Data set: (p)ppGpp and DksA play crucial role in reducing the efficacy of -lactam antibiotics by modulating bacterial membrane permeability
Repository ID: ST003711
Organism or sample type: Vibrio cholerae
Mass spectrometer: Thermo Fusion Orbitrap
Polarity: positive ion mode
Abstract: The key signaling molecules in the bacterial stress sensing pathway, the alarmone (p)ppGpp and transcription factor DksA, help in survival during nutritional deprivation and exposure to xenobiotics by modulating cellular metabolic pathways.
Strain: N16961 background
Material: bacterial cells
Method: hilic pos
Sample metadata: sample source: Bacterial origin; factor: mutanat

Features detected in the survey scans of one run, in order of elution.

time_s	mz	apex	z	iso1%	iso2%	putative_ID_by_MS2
315	241.204	1.6e5	2	30	-
317	150.059	8.8e5	1	5	-	Methionine, C5H11NO2S [M+H]+
317	133.032	1.7e5	1	5	-
317	148.043	1.0e5	-	-	-	C5H10NO2S+
317	102.037	9.4e4	-	-	-
319	158.154	1.7e6	1	9	-
321	114.893	9.6e4	-	-	-
324	74.097	1.7e5	1	5	-
330	185.165	9.7e4	-	-	-	C10H21N2O+
331	118.086	7.4e5	1	6	-
331	72.081	1.9e5	1	4	-
331	307.044	1.5e5	-	-	-
333	182.081	7.4e5	1	10	-	Tyrosine, C9H11NO3 [M+H]+
333	263.070	1.2e5	1	10	-
333	165.055	1.0e5	1	9	-
333	129.102	1.0e5	-	-	-	C6H13N2O+
335	215.139	1.5e5	1	11	-	C10H19N2O3+
339	116.071	1.1e6	1	6	-
339	247.058	6.5e5	1	7	-
339	258.170	2.6e5	1	16	-	C13H24NO4+
339	285.014	2.0e5	-	-	-
339	322.970	1.5e5	1	7	14
342	140.002	2.5e5	-	-	-
342	181.028	2.3e5	1	7	-
344	112.896	2.7e5	-	-	-
344	215.223	1.4e5	1	15	-	C11H27N4+
346	136.940	3.6e5	1	3	16
346	203.223	2.3e5	1	12	-	Spermine, C10H26N4 [M+H]+
355	786.164	9.4e4	1	33	-
356	161.092	2.6e5	1	6	-
356	261.145	1.8e5	1	13	-
356	210.941	1.1e5	-	-	-
356	143.082	1.0e5	-	-	-
358	768.122	2.0e5	-	-	-	Coenzyme a, C21H36N7O16P3S [M+H]+
360	680.110	2.6e5	-	-	-	C20H32N3O19P2+
360	718.066	1.4e5	-	-	-
360	276.108	1.1e5	-	-	-
362	608.089	6.2e5	1	23	4
362	646.045	4.5e5	1	19	-
362	223.972	3.6e5	1	4	-
362	560.079	3.3e5	1	15	-	C15H24N5O14P2+
362	684.001	2.1e5	1	14	-
362	827.163	1.6e5	-	-	-
362	207.998	1.6e5	-	-	-
362	408.981	1.5e5	-	-	-
362	371.025	1.1e5	-	-	-
362	625.116	9.9e4	-	-	-
362	668.027	9.8e4	-	-	-
363	90.055	6.7e5	1	5	-
363	755.142	6.2e5	1	29	7
363	247.129	3.0e5	1	13	-	Val-Glu, C10H18N2O5 [M+H]+
363	186.016	2.2e5	-	-	-
363	257.124	1.4e5	1	13	-	C10H17N4O4+
363	285.085	1.3e5	-	-	-
363	148.038	1.2e5	-	-	-
363	147.583	1.1e5	-	-	-
363	148.540	1.1e5	-	-	-
363	719.309	1.0e5	1	31	-
363	148.083	1.0e5	-	-	-
365	148.061	6.7e7	1	0	1	C5H9NO4 [M+H]+
365	130.050	9.9e6	1	7	1
365	149.064	2.9e6	1	2	1
365	102.055	1.7e6	1	3	-
365	84.045	1.5e6	1	5	-
365	217.118	4.5e5	1	11	-
365	308.091	2.4e5	1	8	-
365	295.114	1.3e5	-	-	-	C10H19N2O8+
365	187.108	1.3e5	-	-	-	C8H15N2O3+
365	194.118	1.2e5	1	13	-	C11H16NO2+
365	346.047	1.1e5	-	-	-
365	457.112	9.6e4	1	22	-	C17H22N4O9P+
367	175.071	1.7e6	1	5	-
367	249.108	3.5e5	1	8	-
367	287.064	3.1e5	-	-	-
367	714.116	1.8e5	-	-	-
367	243.109	1.5e5	-	-	-	C9H15N4O4+
367	231.097	1.5e5	-	-	-	C9H15N2O5+
367	808.357	1.5e5	1	33	-
367	584.089	1.0e5	-	-	-
367	605.018	9.7e4	-	-	-
369	162.076	1.2e6	1	7	-
369	381.079	1.1e6	1	14	-
369	273.048	4.3e5	-	-	-
369	120.066	3.3e5	1	6	-	C4H10NO3+
369	144.066	1.7e5	-	-	-	C6H10NO3+
369	389.203	1.2e5	-	-	-
369	332.075	9.8e4	-	-	-
369	253.130	9.7e4	1	13	-
369	276.119	9.4e4	-	-	-
370	348.070	9.0e5	1	11	-
370	235.092	5.2e5	1	9	-
370	217.082	3.2e5	1	9	-	C8H13N2O5+
370	136.062	1.7e5	-	-	-	C5H6N5+
370	247.094	1.5e5	1	11	-
370	315.059	1.0e5	-	-	-
372	277.103	3.1e5	1	12	-	.gamma.-Glutamyl-L-glutamic Acid, C10H16N2O7 [M+H]+
372	173.092	2.1e5	-	-	-
372	325.043	1.7e5	1	10	-
372	173.021	1.5e5	-	-	-
372	285.119	1.2e5	1	12	-	C11H17N4O5+
372	182.092	1.1e5	-	-	-	C8H12N3O2+
372	219.098	9.7e4	-	-	-
372	484.117	9.6e4	-	-	-
374	247.129	3.3e6	1	11	1
374	245.113	1.1e6	1	10	-
374	275.135	8.9e5	1	11	-	C10H19N4O5+
374	203.103	7.2e5	1	9	-	C8H15N2O4+
374	204.087	3.7e5	1	9	-	C8H14NO5+
374	166.053	3.7e5	1	5	-	Methionine sulfoxide, C5H11NO3S [M+H]+
374	233.113	2.4e5	1	11	-
374	340.019	1.3e5	-	-	-
374	217.130	1.2e5	-	-	-
376	292.114	1.1e5	-	-	-
376	285.085	1.0e5	-	-	-
377	147.077	4.5e6	1	6	1	Glutamine, C5H10N2O3 [M+H]+
377	104.071	1.0e6	1	5	-	C4H10NO2+
377	150.113	2.5e5	-	-	-
377	87.044	2.1e5	-	-	-
377	109.029	2.0e5	1	8	-
377	86.060	1.1e5	-	-	-
379	324.059	2.8e5	1	9	-
379	283.019	2.1e5	1	6	-
379	364.065	1.8e5	1	11	-
379	273.037	1.6e5	1	11	-	C7H14O9P+
379	596.979	1.4e5	1	12	12
379	106.050	1.3e5	-	-	-
381	189.123	1.0e7	1	8	1
381	261.037	1.5e6	1	7	2
381	243.027	1.2e6	1	7	2	C6H12O8P+
381	278.064	1.0e6	1	6	2	C6H17NO9P+
381	298.993	8.5e5	1	7	7
381	122.081	4.1e5	1	5	-
381	133.061	3.9e5	1	5	-
381	98.984	2.7e5	-	-	-
381	360.150	2.6e5	1	14	-
381	559.023	2.4e5	1	17	6	C12H26KO18P2+
381	613.159	1.8e5	1	25	7
381	381.079	1.5e5	-	-	-
381	175.108	1.5e5	-	-	-
381	603.153	1.3e5	-	-	-
381	129.102	1.3e5	-	-	-
383	216.063	4.0e6	1	6	1
383	225.016	7.4e5	1	8	-	C6H10O7P+
383	476.093	6.1e5	-	-	-
383	521.067	5.8e5	1	13	4	C12H27O18P2+
383	198.053	5.2e5	1	6	-
383	254.019	4.7e5	1	5	7
383	127.039	3.6e5	1	7	-
383	176.103	3.2e5	-	-	-
383	514.049	2.9e5	1	12	-
383	207.005	2.2e5	1	6	-	C6H8O6P+
383	431.119	2.2e5	-	-	-
383	293.098	1.3e5	-	-	-
383	159.076	1.2e5	-	-	-
384	156.077	5.4e5	1	6	-	histidine, C6H9N3O2 [M+H]+
386	462.220	5.0e5	1	20	-
386	291.130	3.1e5	1	11	-	C10H19N4O6+
386	500.175	1.0e5	-	-	-
388	391.182	2.3e5	1	17	-
388	336.949	1.4e5	1	8	16
388	434.926	1.1e5	1	6	17
390	427.095	1.1e5	-	-	-
392	174.896	2.4e5	-	-	-
392	310.829	1.1e5	-	-	-
393	216.171	1.3e6	1	11	-	C10H22N3O2+
397	212.852	1.2e5	-	-	-
399	186.160	1.7e5	1	10	-	C9H20N3O+
400	203.223	9.5e4	-	-	-	Spermine, C10H26N4 [M+H]+
402	522.203	1.5e6	1	20	4
402	543.132	6.2e5	1	21	6
402	106.086	4.8e5	1	5	-	C4H11NO2 [M+H]+
402	487.166	1.7e5	1	20	-
402	527.158	1.5e5	1	19	-
402	325.113	1.3e5	1	12	-
402	679.065	1.2e5	1	21	12
402	505.176	1.1e5	1	25	-
404	131.118	4.1e6	1	0	-	N-acetylputrescine, C6H14N2O [M+H]+
404	114.092	1.1e6	1	7	-	C6H12NO+
404	132.121	2.6e5	-	-	-
408	117.102	1.7e5	-	-	-	C5H13N2O+
408	100.076	1.2e5	-	-	-
415	684.256	6.3e5	1	27	7
415	705.185	3.0e5	1	32	6
415	667.229	1.9e5	1	28	-
415	191.103	1.7e5	1	9	-	2,6-diaminopimelic acid, C7H14N2O4 [M+H]+
415	462.147	1.2e5	1	31	20
416	278.269	2.2e5	1	17	-
416	128.071	9.2e4	1	8	-	C6H10NO2+
416	262.246	9.2e4	1	10	-
418	275.258	1.3e6	1	18	-	C16H35O3+
418	193.143	1.1e5	-	-	-	C9H21O4+
420	135.102	9.9e4	1	9	-
425	136.940	1.0e7	1	3	13
425	176.875	3.9e6	1	1	27
425	94.930	9.5e5	-	-	-
425	314.787	1.8e5	-	-	-
425	299.198	1.4e5	1	20	8
425	232.842	1.3e5	-	-	-
427	122.925	4.5e5	-	-	-
427	112.896	2.8e5	-	-	-
427	234.960	1.8e5	-	-	-
427	358.814	9.9e4	-	-	-
429	234.917	1.4e7	1	5	22
429	136.940	1.4e7	1	2	10
429	332.894	1.1e7	1	6	29
429	176.875	4.8e6	1	1	22
429	430.871	2.6e6	1	9	36
429	290.884	1.7e6	1	4	28
429	528.848	1.5e6	-	-	-
429	318.879	1.3e6	1	6	29
429	372.829	1.2e6	1	6	34
429	94.930	1.1e6	-	-	-
429	626.825	7.5e5	-	-	-
429	530.846	6.9e5	-	-	-
429	220.902	6.6e5	-	-	-
429	470.806	6.0e5	-	-	-
429	666.760	3.5e5	-	-	-
429	628.805	3.4e5	-	-	-
429	336.891	3.4e5	-	-	-
429	416.856	3.2e5	-	-	-
429	330.819	3.1e5	-	-	-
429	530.828	2.6e5	-	-	-
429	313.214	2.6e5	1	16	-
429	472.804	2.5e5	-	-	-
429	514.833	2.5e5	-	-	-
429	238.913	2.3e5	-	-	-
429	274.852	2.2e5	-	-	-
429	568.783	2.1e5	-	-	-
429	486.838	2.1e5	-	-	-
429	668.759	2.0e5	-	-	-
429	630.802	2.0e5	-	-	-
429	192.907	2.0e5	-	-	-
429	308.850	1.8e5	-	-	-
429	630.784	1.8e5	-	-	-
429	668.740	1.7e5	-	-	-
429	96.928	1.6e5	-	-	-
429	472.786	1.6e5	-	-	-
429	334.874	1.5e5	-	-	-
429	374.809	1.4e5	-	-	-
429	222.900	1.4e5	-	-	-
429	434.867	1.4e5	-	-	-
429	276.868	1.2e5	-	-	-
429	418.854	1.2e5	-	-	-
429	532.826	1.1e5	-	-	-
429	632.782	1.0e5	-	-	-
429	570.782	1.0e5	-	-	-
429	584.815	1.0e5	-	-	-
429	114.893	9.3e4	-	-	-
429	532.807	9.2e4	-	-	-
429	614.808	9.1e4	-	-	-
431	414.897	2.5e5	-	-	-
432	218.943	2.6e6	1	4	15
432	316.920	1.3e6	1	7	22
432	160.901	1.3e6	-	-	-
432	274.910	4.1e5	-	-	-
432	302.905	1.5e5	-	-	-
432	356.855	1.5e5	-	-	-
434	202.969	2.0e6	1	4	7
434	144.928	1.3e6	-	-	-
434	300.946	9.0e5	-	-	-
434	242.962	7.6e5	-	-	-
434	308.934	6.4e5	-	-	-
434	120.966	4.5e5	-	-	-
434	266.923	3.0e5	-	-	-
434	78.956	1.9e5	-	-	-
436	270.957	3.4e5	-	-	-
436	554.943	2.0e5	-	-	-
438	128.954	3.9e6	-	-	-
438	250.949	8.6e5	-	-	-
438	332.952	5.2e5	1	6	-
438	562.930	4.1e5	1	11	-
438	480.927	3.9e5	1	8	-
438	398.924	3.6e5	1	8	-
438	540.948	2.3e5	-	-	-
438	578.961	2.1e5	-	-	-
438	376.942	2.0e5	-	-	-
438	458.945	1.5e5	-	-	-
438	210.957	1.4e5	-	-	-
438	518.966	1.3e5	-	-	-
438	268.915	1.1e5	-	-	-
438	514.924	9.4e4	-	-	-
439	226.988	3.8e6	1	4	-
439	644.933	4.5e5	-	-	-
439	726.936	4.0e5	1	14	-
439	509.948	3.7e5	-	-	-
439	550.949	3.4e5	-	-	-
439	496.958	3.4e5	-	-	-
439	244.954	3.2e5	-	-	-
439	90.977	2.8e5	-	-	-
439	622.951	2.2e5	1	15	-
439	414.955	2.0e5	-	-	-
439	468.946	1.9e5	-	-	-
439	360.947	1.8e5	-	-	-
439	442.950	1.7e5	-	-	-
439	685.934	1.7e5	-	-	-
439	212.972	1.7e5	-	-	-
439	144.985	1.5e5	-	-	-
439	767.938	1.5e5	-	-	-
439	603.932	1.4e5	-	-	-
439	521.929	1.4e5	-	-	-
439	786.957	1.3e5	1	20	-
439	350.918	1.2e5	-	-	-
439	510.450	1.1e5	-	-	-
439	738.917	9.3e4	-	-	-
441	104.992	1.6e7	1	2	-
441	292.960	4.2e6	1	6	2
441	254.983	3.4e6	1	5	2
441	579.970	7.4e5	1	10	-
441	497.967	7.3e5	1	6	-
441	172.980	6.1e5	-	-	-
441	661.973	5.4e5	1	11	-
441	808.939	4.0e5	1	15	-
441	297.240	3.0e5	1	20	-
441	673.954	3.0e5	-	-	-
441	632.952	2.9e5	-	-	-
441	591.951	2.9e5	-	-	-
441	714.956	2.8e5	1	15	-
441	606.956	2.6e5	1	18	17
441	755.957	2.5e5	-	-	-
441	539.471	2.4e5	-	-	-
441	688.959	2.4e5	1	15	-
441	524.953	2.4e5	1	14	23
441	796.959	2.2e5	-	-	-
441	572.964	2.1e5	-	-	-
441	654.967	2.0e5	-	-	-
441	724.988	1.8e5	-	-	-
441	744.478	1.8e5	-	-	-
441	278.944	1.8e5	-	-	-
441	837.960	1.8e5	-	-	-
441	704.954	1.7e5	1	24	-
441	890.942	1.7e5	1	18	-
441	770.962	1.7e5	1	20	-
441	408.960	1.6e5	-	-	-
441	531.961	1.6e5	-	-	-
441	818.973	1.4e5	-	-	-
441	490.963	1.4e5	-	-	-
441	695.967	1.4e5	2	48	-
441	613.964	1.2e5	-	-	-
441	777.970	1.2e5	-	-	-
441	660.965	1.1e5	-	-	-
441	919.964	1.0e5	-	-	-
441	756.459	9.8e4	-	-	-
441	972.946	9.6e4	-	-	-
441	715.457	9.4e4	2	46	-
443	268.999	4.5e7	1	7	1
443	186.995	2.6e7	1	5	1
443	351.002	2.1e7	1	9	2
443	433.005	1.7e7	1	11	2
443	515.008	1.1e7	1	14	3
443	597.011	7.4e6	1	15	4
443	679.014	4.9e6	1	17	4
443	538.969	3.5e6	1	13	2
443	374.963	3.2e6	1	7	2
443	761.017	2.9e6	1	17	5
443	620.972	2.8e6	1	13	3
443	456.966	2.6e6	1	11	3
443	702.975	2.3e6	1	16	4
443	526.988	1.8e6	1	7	-
443	843.020	1.7e6	1	22	5
443	567.990	1.6e6	1	10	-
443	784.978	1.5e6	1	18	4
443	336.986	1.3e6	1	7	-
443	418.989	1.3e6	1	10	-
443	608.991	1.1e6	1	11	-
443	500.992	1.0e6	1	11	3
443	866.981	9.2e5	1	21	5
443	649.993	8.5e5	1	10	-
443	925.023	7.9e5	1	25	8
443	582.995	7.8e5	1	13	-
443	690.994	7.3e5	1	11	-
443	664.998	6.0e5	1	16	-
443	516.987	5.4e5	1	13	-
443	568.491	5.3e5	-	-	-
443	731.996	5.1e5	-	-	-
443	527.490	4.8e5	-	-	-
443	948.984	4.5e5	1	24	-
443	743.977	4.4e5	1	13	-
443	747.001	4.3e5	1	18	-
443	609.493	3.5e5	-	-	-
443	772.997	3.3e5	1	18	-
443	650.495	3.1e5	-	-	-
443	485.987	3.0e5	-	-	-
443	560.982	3.0e5	-	-	-
443	825.979	2.9e5	1	15	-
443	829.004	2.9e5	1	22	-
443	720.015	2.8e5	-	-	-
443	472.997	2.6e5	1	13	-
443	519.980	2.6e5	-	-	-
443	638.012	2.6e5	-	-	-
443	813.999	2.5e5	2	50	-
443	580.472	2.4e5	-	-	-
443	601.983	2.4e5	-	-	-
443	691.496	2.2e5	-	-	-
443	703.477	2.1e5	-	-	-
443	683.987	2.1e5	-	-	-
443	855.001	2.0e5	-	-	-
443	642.985	2.0e5	-	-	-
443	662.475	1.9e5	-	-	-
443	802.019	1.9e5	-	-	-
443	732.498	1.8e5	-	-	-
